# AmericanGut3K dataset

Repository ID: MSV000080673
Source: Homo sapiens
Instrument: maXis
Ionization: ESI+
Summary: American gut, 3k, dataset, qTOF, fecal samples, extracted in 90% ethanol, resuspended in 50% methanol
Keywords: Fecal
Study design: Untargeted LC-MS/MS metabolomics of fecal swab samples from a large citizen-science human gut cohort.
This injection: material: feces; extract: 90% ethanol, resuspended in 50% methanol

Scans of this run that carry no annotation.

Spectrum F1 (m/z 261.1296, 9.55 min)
<mass_to_charge>175.0628 176.0664 188.0717 146.0589 189.0752 147.0655</mass_to_charge>
<abundance>999 165 148 141 122 92</abundance>

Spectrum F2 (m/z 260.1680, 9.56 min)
<mass_to_charge>260.1645 175.0631 188.0709 147.0687 176.0660 146.0626</mass_to_charge>
<abundance>999 195 31 21 19 16</abundance>

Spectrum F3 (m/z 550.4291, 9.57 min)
<mass_to_charge>550.4239 288.1944 286.1772 162.0563 289.1985 444.2434 290.1974 299.9752 548.4062 318.1480 252.2678 143.0730 114.0942 141.0624 502.2929 234.1771 127.0933 181.0816</mass_to_charge>
<abundance>999 824 328 261 175 175 159 137 137 134 121 115 111 108 108 105 102 102</abundance>

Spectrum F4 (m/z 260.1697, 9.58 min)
<mass_to_charge>175.0627 188.0705 176.0677 146.0586 147.0674 130.0647</mass_to_charge>
<abundance>999 181 127 80 78 42</abundance>

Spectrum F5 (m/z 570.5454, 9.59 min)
<mass_to_charge>570.5482 552.5359 534.5307 284.2935 568.5611 254.2831 535.5239 302.3066 553.5384 567.4847 266.2875 285.2965 267.2939 567.5609 226.2503 521.3152 568.4415 286.3258</mass_to_charge>
<abundance>999 508 228 224 218 205 177 160 128 128 120 111 105 94 87 85 83 79</abundance>

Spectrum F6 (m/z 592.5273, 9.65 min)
<mass_to_charge>592.5328 310.3076 327.3498 589.5739 590.6103 299.0454 165.0957 545.3962 210.0847 230.2030 251.1670 393.2952 125.0592 212.0923 139.1477 352.2489 322.2715 505.4546</mass_to_charge>
<abundance>999 214 149 135 126 117 105 103 97 94 91 91 88 88 85 85 79 79</abundance>

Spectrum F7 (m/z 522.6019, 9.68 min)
<mass_to_charge>522.5970 514.0976 99.0741 121.1008 520.5852 177.9507 179.8573 230.2547 393.1522 412.3307 98.9862 381.2391 237.1543 75.9164 498.3652 87.0540 271.3150 479.2909</mass_to_charge>
<abundance>999 10 8 8 8 7 7 7 7 7 7 7 7 6 6 6 6 6</abundance>

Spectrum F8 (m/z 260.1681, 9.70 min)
<mass_to_charge>260.1641 175.0629 188.0721 146.0600 147.0682 176.0668 174.0539 159.0685 130.0616</mass_to_charge>
<abundance>999 191 47 23 22 20 12 10 8</abundance>

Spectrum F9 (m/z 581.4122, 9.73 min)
<mass_to_charge>581.4121 452.3589 453.3659 579.2471 579.3287 301.2196 210.0860 135.1190 578.5134 418.2454 563.5193 579.5815 183.1379 237.0482 448.1297 492.5391 375.2068 252.0911</mass_to_charge>
<abundance>999 88 69 67 50 45 43 42 42 39 39 39 34 34 33 33 32 31</abundance>

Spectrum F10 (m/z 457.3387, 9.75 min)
<mass_to_charge>457.3411 411.2342 187.0414 416.3503 441.3034 411.2702 420.8871 454.6888 133.0628 455.3159 454.2182</mass_to_charge>
<abundance>999 133 117 98 98 91 85 85 81 55 52</abundance>

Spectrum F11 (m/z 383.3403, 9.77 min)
<mass_to_charge>383.3439 187.1245 172.0998 188.1277 186.1189 146.0953 88.0481 218.2784 87.0455 366.2996 171.0830 203.1230 338.3470 189.1124 211.1200 269.2142 336.3253 173.1111</mass_to_charge>
<abundance>999 344 99 72 70 45 37 33 24 23 21 20 19 18 18 18 18 17</abundance>

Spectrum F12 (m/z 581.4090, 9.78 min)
<mass_to_charge>581.4100 211.0843 211.0470 519.8446 205.0518 345.2152 452.3745 150.1052 212.2358 149.1306 217.1988 429.2797 578.5062 237.1046 320.3147 292.2143 562.2427 178.1197</mass_to_charge>
<abundance>999 82 30 30 29 28 28 27 27 26 26 26 26 25 25 25 25 24</abundance>

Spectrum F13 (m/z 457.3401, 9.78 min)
<mass_to_charge>457.3379 455.3423 289.1604 124.0788 244.2193 225.1590 416.3000</mass_to_charge>
<abundance>999 222 132 100 93 64 55</abundance>

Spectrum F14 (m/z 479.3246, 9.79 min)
<mass_to_charge>479.3269 87.0423 98.9829 124.9389 437.3787 151.1517 267.1735 116.9933 134.0884 99.0769 434.1866 436.3629 175.0329 226.2136 461.4456 228.2698 477.4285 162.9071</mass_to_charge>
<abundance>999 158 115 110 107 91 80 72 72 69 64 64 59 56 53 51 51 48</abundance>

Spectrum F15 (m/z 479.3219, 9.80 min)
<mass_to_charge>479.3285 98.9832 159.1215 89.0596 197.1150 135.1191 345.2464 172.1230 311.1292 477.4449 242.2851 90.9782 124.0879 163.1446 237.1007 109.0977 312.1143 472.5457</mass_to_charge>
<abundance>999 496 78 76 76 72 70 66 66 62 60 57 55 55 53 51 51 51</abundance>

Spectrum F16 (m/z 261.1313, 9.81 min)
<mass_to_charge>175.0617 261.1323 188.0702 176.0668 146.0589 189.0774 159.0682</mass_to_charge>
<abundance>999 392 263 211 161 157 79</abundance>

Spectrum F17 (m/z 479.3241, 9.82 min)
<mass_to_charge>479.3220 98.9822 306.0137 311.2988 116.9932 435.3697 328.1388 477.2816 124.9362 207.1475 227.1315 209.0736 476.4818 311.1387 446.3316 449.3598 476.4189 87.0462</mass_to_charge>
<abundance>999 194 116 116 105 91 73 67 60 60 56 53 53 49 47 44 42 38</abundance>

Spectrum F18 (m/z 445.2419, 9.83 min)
<mass_to_charge>445.2423 443.2912 399.2312 443.3313 97.1065 162.9867 443.2231 360.7694 180.9353 289.2176 127.0857 336.9799 161.0732 184.0452 313.1702 283.0122 427.3072 443.1329</mass_to_charge>
<abundance>999 152 132 104 85 69 69 67 65 61 53 51 49 49 49 45 45 45</abundance>

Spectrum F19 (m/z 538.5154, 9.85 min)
<mass_to_charge>520.5016 264.2700 536.6069 282.2797 536.5771 538.5182 265.2737 288.1986 479.3149 522.5158 535.3309 252.2701 282.2388 479.3664 510.4120 477.2635 502.5046 471.8311</mass_to_charge>
<abundance>999 774 725 673 649 413 270 205 201 191 180 173 156 156 142 139 139 135</abundance>

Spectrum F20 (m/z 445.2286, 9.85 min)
<mass_to_charge>443.3002 443.3316 400.2343 130.0774 176.0026 288.1871 149.0301 341.1862 399.2325 216.1169 151.1486 429.3776</mass_to_charge>
<abundance>999 897 305 271 271 237 220 220 220 212 203 203</abundance>

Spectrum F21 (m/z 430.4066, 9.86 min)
<mass_to_charge>430.4014 428.3049 109.0985 397.3886 427.3072 98.9896 305.1309 142.0475 123.1165 146.0968 107.0795 187.1517 259.2374 318.2794 166.0918 177.0919 276.2647 428.3899</mass_to_charge>
<abundance>999 361 141 115 74 72 65 59 57 57 55 52 52 52 50 48 48 48</abundance>

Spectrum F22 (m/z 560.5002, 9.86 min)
<mass_to_charge>560.5083 515.3134 522.5770 168.0700 497.5219 541.5189 233.0616 557.3615 374.0998 514.3740 330.8407 558.4407 261.2253 379.2902 488.3313 284.2884 517.1904 282.2800</mass_to_charge>
<abundance>999 319 219 212 206 206 187 175 162 150 144 144 137 137 137 131 131 125</abundance>

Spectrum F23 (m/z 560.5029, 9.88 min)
<mass_to_charge>560.5082 558.3755 242.0047 373.0834 515.3105 124.0851 312.2917 557.4963 347.3117 165.0964 167.0708 459.1795 558.4745 128.0673 282.9453 264.2638 322.2494 483.9823</mass_to_charge>
<abundance>999 175 141 141 137 126 118 118 111 99 99 95 95 91 91 88 88 88</abundance>

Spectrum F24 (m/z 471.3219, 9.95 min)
<mass_to_charge>471.3257 468.5457 305.1214 469.5687 430.3979 177.1102 465.0339 319.2912 429.3556 431.4136 332.9846 432.1766 469.2184 95.0875 438.3754 469.3804 187.0261 301.2816</mass_to_charge>
<abundance>999 110 89 77 65 61 61 59 59 59 54 54 49 47 47 47 44 42</abundance>

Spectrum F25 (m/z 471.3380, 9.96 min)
<mass_to_charge>468.5457 253.1945 302.9859 87.0435 107.9582 119.0837 437.2368 242.2748 444.9632 469.3823 409.2461 306.8950 430.3972 468.3586 150.1359 469.3203 249.2089</mass_to_charge>
<abundance>999 430 379 367 354 354 354 316 316 303 291 266 266 266 253 240 215</abundance>

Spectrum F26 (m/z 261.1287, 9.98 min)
<mass_to_charge>175.0633 261.1324 188.0713 147.0668 146.0591 176.0676 90.9765 130.0655 159.0673 189.0765</mass_to_charge>
<abundance>999 424 344 159 142 125 70 52 48 43</abundance>

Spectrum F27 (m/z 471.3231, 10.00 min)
<mass_to_charge>469.3074 468.5420 90.9751 84.0816 238.0653 469.3738 133.0880 187.0368 430.9902 354.9095 431.4081 397.2525 469.0675</mass_to_charge>
<abundance>999 900 395 370 333 333 321 321 259 234 222 197 197</abundance>

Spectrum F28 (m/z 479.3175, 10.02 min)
<mass_to_charge>479.3233 98.9835 311.1379 359.2229 477.1671 230.0251 135.1049 205.2015 158.9693 242.2818 476.2226 100.9899 315.9958 350.9660 477.4250 432.2249 476.8921 184.8907</mass_to_charge>
<abundance>999 215 113 66 63 62 60 57 56 48 42 40 35 34 32 31 31 29</abundance>

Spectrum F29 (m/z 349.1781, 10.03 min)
<mass_to_charge>320.9753 347.1089 220.0269 347.2347</mass_to_charge>
<abundance>999 845 807 730</abundance>

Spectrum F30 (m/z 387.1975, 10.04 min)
<mass_to_charge>387.1983 385.2551 341.1914 385.2951 80.9480 385.3517 184.8886 217.0816 90.9797 220.1998 385.1761 316.9712</mass_to_charge>
<abundance>999 322 223 189 129 124 68 68 58 49 49 46</abundance>

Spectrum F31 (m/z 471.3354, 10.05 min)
<mass_to_charge>471.3306 186.0909 401.1309 353.1627 233.2222 201.8692 430.4209 134.0887 468.5269 133.9768 332.9803 410.1890 235.9090 335.2257 423.3219 329.1729 432.9739 469.3267</mass_to_charge>
<abundance>999 115 106 98 95 89 89 83 80 77 74 74 71 71 71 62 62 62</abundance>

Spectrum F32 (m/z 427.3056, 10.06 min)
<mass_to_charge>427.3022 191.1085 425.4596 192.1118 278.1770 241.1768 165.0930 359.2024 120.9654 362.2871 370.1292 385.2382 90.9746 386.9725 425.2529 247.1666</mass_to_charge>
<abundance>999 94 94 78 78 69 67 64 60 60 60 53 48 46 46 37</abundance>

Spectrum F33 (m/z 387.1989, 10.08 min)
<mass_to_charge>387.1995 385.2552 341.1916 385.2873 158.9671 345.2442 342.2018 237.1364 327.1662 385.3698 248.8602 324.9013 360.2436 283.1603 205.1928</mass_to_charge>
<abundance>999 414 273 189 54 48 46 45 43 41 37 37 37 36 30</abundance>

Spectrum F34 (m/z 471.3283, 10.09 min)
<mass_to_charge>471.3276 468.5454 116.0966 299.2438 387.2935 408.7773 230.2301 359.2185 424.9593 463.6794 468.9851 245.0415 249.0694 353.1484 336.9827 468.4148 386.9821 469.0575</mass_to_charge>
<abundance>999 153 66 66 66 66 64 64 57 57 55 53 53 53 50 50 48 48</abundance>

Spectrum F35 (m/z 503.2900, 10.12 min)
<mass_to_charge>501.3372 399.2321 496.8312 412.0746 454.9704 500.2558 165.0762 482.3416 89.0598 230.9674 297.0672 457.2360 444.3290 415.2216 457.2870 110.1059 369.1723 458.2880</mass_to_charge>
<abundance>999 589 423 410 372 372 359 359 307 307 307 307 269 256 256 243 218 218</abundance>

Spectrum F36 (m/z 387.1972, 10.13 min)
<mass_to_charge>387.1972 385.2522 341.1942 371.2365 385.2950 384.2279 219.0505 210.9954 241.1098 346.0214 326.2682 314.2165</mass_to_charge>
<abundance>999 360 113 92 82 67 65 55 52 52 38 31</abundance>

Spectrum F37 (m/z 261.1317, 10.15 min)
<mass_to_charge>175.0626 261.1339 188.0721 147.0690 146.0614 189.0783 176.0698 130.0639 174.0534 117.0567 200.1072</mass_to_charge>
<abundance>999 539 365 179 177 152 116 73 55 44 42</abundance>

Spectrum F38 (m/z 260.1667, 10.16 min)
<mass_to_charge>260.1643 175.0626 176.0673 188.0744 147.0703 146.0621 186.0935 189.0776 174.0545 190.0859 115.0561</mass_to_charge>
<abundance>999 218 46 45 21 15 14 14 11 10 9</abundance>

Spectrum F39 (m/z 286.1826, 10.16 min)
<mass_to_charge>286.1822 175.0638 236.8980 146.0595 279.8965 186.0549 106.0877 264.2516 156.1815 109.1080 162.0603 202.1591 270.1453 121.0999 284.2922 246.9002 149.1377 156.0005</mass_to_charge>
<abundance>999 586 339 333 314 265 247 240 234 222 222 222 210 204 204 173 154 142</abundance>

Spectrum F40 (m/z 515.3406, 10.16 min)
<mass_to_charge>512.5094 512.2640 513.3511 200.1173 459.3069 148.0991 411.2771 470.2902 513.2186 267.0483 286.2904 289.1953 215.0248 269.1902 458.3474 512.3724 513.7955 467.3640</mass_to_charge>
<abundance>999 882 803 666 607 549 490 490 490 470 451 451 431 431 431 411 411 392</abundance>

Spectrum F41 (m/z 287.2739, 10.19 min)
<mass_to_charge>175.0609 188.0602 222.8402 159.0675 189.0734 79.0535 132.0789 147.0388 202.0873 97.1022 146.0591 119.0677 235.8932</mass_to_charge>
<abundance>999 313 283 272 262 252 242 242 242 232 232 212 192</abundance>

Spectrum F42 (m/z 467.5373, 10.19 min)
<mass_to_charge>467.5403 450.2947 465.2288 85.1014 95.0850 345.2491 345.1802 465.1489 270.3124 449.3346 144.0768 267.1363 261.1715 303.1102 353.1571 403.0513</mass_to_charge>
<abundance>999 105 92 90 87 75 70 70 60 60 57 52 50 47 47 45</abundance>

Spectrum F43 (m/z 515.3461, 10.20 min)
<mass_to_charge>512.3804 513.3757 83.0840 119.0528 375.2215 469.2649 469.3084 171.1370 253.1347 455.2198 496.2508 283.2492 410.1653 512.5248</mass_to_charge>
<abundance>999 892 702 680 680 552 552 446 446 425 404 382 382 361</abundance>

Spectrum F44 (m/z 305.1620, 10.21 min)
<mass_to_charge>303.1477 261.1109 213.2390 184.0621 303.1025</mass_to_charge>
<abundance>999 899 549 449 449</abundance>

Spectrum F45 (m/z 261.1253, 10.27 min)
<mass_to_charge>175.0622 261.1266 188.0695 176.0716 147.0718 146.0598 148.0711 119.0733 130.0594 156.0781 186.0842 158.0961 167.1051</mass_to_charge>
<abundance>999 726 157 127 105 97 71 57 52 48 48 44 41</abundance>

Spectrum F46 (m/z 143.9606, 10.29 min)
<mass_to_charge>121.9653 131.9595 116.9691 121.9330 123.8348</mass_to_charge>
<abundance>999 126 52 46 43</abundance>

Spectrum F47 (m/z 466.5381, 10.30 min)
<mass_to_charge>466.5356 423.3498 242.2828 239.1527 425.3191 100.9893 226.9455 434.2676 305.2045 239.1868 253.1522 233.1094 450.4262 185.1291 463.3100 267.1419 401.9912 405.3005</mass_to_charge>
<abundance>999 71 68 51 51 48 47 45 44 41 41 40 38 37 35 34 32 32</abundance>

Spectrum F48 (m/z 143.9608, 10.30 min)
<mass_to_charge>121.9660 131.9599 116.0678 117.9845</mass_to_charge>
<abundance>999 104 63 63</abundance>

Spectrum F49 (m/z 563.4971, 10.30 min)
<mass_to_charge>561.3278 560.3915 561.3758 310.3112 561.6581 515.3236 560.9581 282.2875 281.2464 300.2950 560.5122 148.1181 516.3526 399.2278 364.0077 457.2737 135.1148 165.1635</mass_to_charge>
<abundance>999 315 311 93 93 88 82 80 67 67 65 63 63 61 60 60 54 52</abundance>

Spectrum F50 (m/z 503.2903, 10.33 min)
<mass_to_charge>457.2753 501.3450 501.3750 500.9940 333.1724 198.0853 407.3040 399.2275 80.9472 459.0019 445.1422 459.2654 166.0437 198.0258 384.0635 400.2325 184.8907 458.2707</mass_to_charge>
<abundance>999 698 666 587 571 444 412 365 349 349 333 333 317 317 317 317 285 270</abundance>

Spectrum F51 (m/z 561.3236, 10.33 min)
<mass_to_charge>561.3235 559.3810 559.5195 515.3140 165.1032 284.2907 277.0505 186.1158 558.4923 168.1182 178.1214 215.1661 153.1289 493.0152 310.3106 476.3362 282.2780 245.2298</mass_to_charge>
<abundance>999 992 353 140 87 63 62 60 60 57 57 57 53 48 47 47 45 43</abundance>

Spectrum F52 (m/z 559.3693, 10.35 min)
<mass_to_charge>87.0441 556.3706 557.3644 457.2731 330.8623 89.0576 204.1351 515.3171 553.2139 261.1688 153.1191 467.3527 473.2709 556.5310 406.3322 292.1569 163.0843 269.1488</mass_to_charge>
<abundance>999 408 368 309 283 250 243 230 230 217 210 210 204 191 184 171 158 158</abundance>

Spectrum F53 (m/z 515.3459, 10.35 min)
<mass_to_charge>515.3508 256.2682 176.9550 230.0067 296.8334 311.2878 469.2936 513.3928 201.1096 412.1526 470.2179 295.8234 470.3128 283.2597 287.1262 403.2028 283.1463 479.3273</mass_to_charge>
<abundance>999 83 74 72 72 72 69 65 60 60 60 55 55 51 51 51 46 44</abundance>

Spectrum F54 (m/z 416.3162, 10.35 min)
<mass_to_charge>416.3123 341.2891 159.1233 133.0981 283.1128 252.1577 278.0556 271.1542 113.0944 184.0962 151.0718 323.2702 165.0978 227.1881 342.2818 414.2918 199.1433 217.1967</mass_to_charge>
<abundance>999 158 102 87 87 84 84 81 78 74 71 71 68 65 59 56 53 50</abundance>

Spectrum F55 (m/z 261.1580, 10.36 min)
<mass_to_charge>175.0632 147.0618 176.0652 174.0527 188.0688 215.7671 146.0631 107.0614 189.0706 259.1595 178.0163 90.9782 128.0486 159.0627 190.0808</mass_to_charge>
<abundance>999 173 167 110 99 87 78 65 65 63 57 53 49 49 42</abundance>

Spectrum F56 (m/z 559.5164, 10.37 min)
<mass_to_charge>559.5196 515.3206 557.5240 340.3123 81.0316 556.5553 235.1618 283.2883 187.1469 193.1135 116.0765 119.9554 167.1405 311.3040 556.4539 87.0450 557.4149 417.0970</mass_to_charge>
<abundance>999 170 82 76 68 66 63 61 57 57 55 53 53 53 53 51 51 49</abundance>

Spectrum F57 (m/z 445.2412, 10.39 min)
<mass_to_charge>445.2431 443.3301 443.3021 399.2320 443.0481 352.6790 183.0620 443.2519 139.1088 354.6596 261.2188 438.7335 249.9507 342.1925</mass_to_charge>
<abundance>999 464 348 168 130 102 97 86 83 75 66 66 47 47</abundance>

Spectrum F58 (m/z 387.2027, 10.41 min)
<mass_to_charge>387.1980 385.2557 133.0855 218.9174 261.0234 369.2160 370.3204 385.6884 341.1931</mass_to_charge>
<abundance>999 545 80 68 56 56 54 54 47</abundance>

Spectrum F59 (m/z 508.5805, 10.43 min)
<mass_to_charge>508.5807 506.3318 505.3386 85.1005 489.5450 133.0776 389.2220 506.5505 255.2215 483.0117 465.3731 134.0584 493.3710 506.9430 505.2550 283.1491 461.3509</mass_to_charge>
<abundance>999 120 99 77 72 68 61 61 59 56 54 52 50 50 45 38 36</abundance>

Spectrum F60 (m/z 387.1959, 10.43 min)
<mass_to_charge>387.1974 341.1924 385.2512 192.1862 89.0585 255.0224 233.1891 175.0348 321.1478 342.1854 133.0821 300.1559 225.0472 284.1604 198.0827 385.1960 339.3854 343.0434</mass_to_charge>
<abundance>999 195 144 75 63 62 58 48 43 43 41 38 36 36 34 31 27 27</abundance>

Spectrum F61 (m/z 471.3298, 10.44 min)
<mass_to_charge>471.3318 447.9984 469.3879 173.1379 203.0333 414.0972 468.4230 158.1127 284.7777 427.2840 422.9624 283.1833 468.5469 238.9367 211.0621 454.2342 469.1557 388.1149</mass_to_charge>
<abundance>999 143 140 98 90 83 80 75 75 75 73 70 70 68 65 65 65 60</abundance>

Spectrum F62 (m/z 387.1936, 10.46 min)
<mass_to_charge>387.1978 385.2569 341.1941 342.2069 385.1889 295.1844 227.0888 308.0040 316.9600 283.1590 382.0730 385.3424</mass_to_charge>
<abundance>999 406 218 99 92 80 41 41 35 29 27 25</abundance>

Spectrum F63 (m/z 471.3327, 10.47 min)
<mass_to_charge>471.3336 469.5394 468.5508 468.5137 409.3930 117.0576 294.3228 83.0481 406.1237 170.0518 336.9836 468.9606 423.3314 404.9596 80.9487 452.3223 427.2687 133.0606</mass_to_charge>
<abundance>999 130 89 83 75 69 69 67 65 63 61 59 57 53 51 49 47 45</abundance>

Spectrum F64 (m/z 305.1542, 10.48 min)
<mass_to_charge>305.1558 177.0917 172.0982 303.1464 303.1218 91.0532 273.1793</mass_to_charge>
<abundance>999 70 51 51 47 37 33</abundance>

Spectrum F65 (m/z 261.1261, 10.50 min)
<mass_to_charge>175.0633 147.0692 188.0711 146.0637 176.0696 161.0469 178.0227 78.0862 162.0630 200.0782 123.9355 148.0891 200.1116</mass_to_charge>
<abundance>999 368 368 353 155 88 88 85 82 70 58 53 50</abundance>
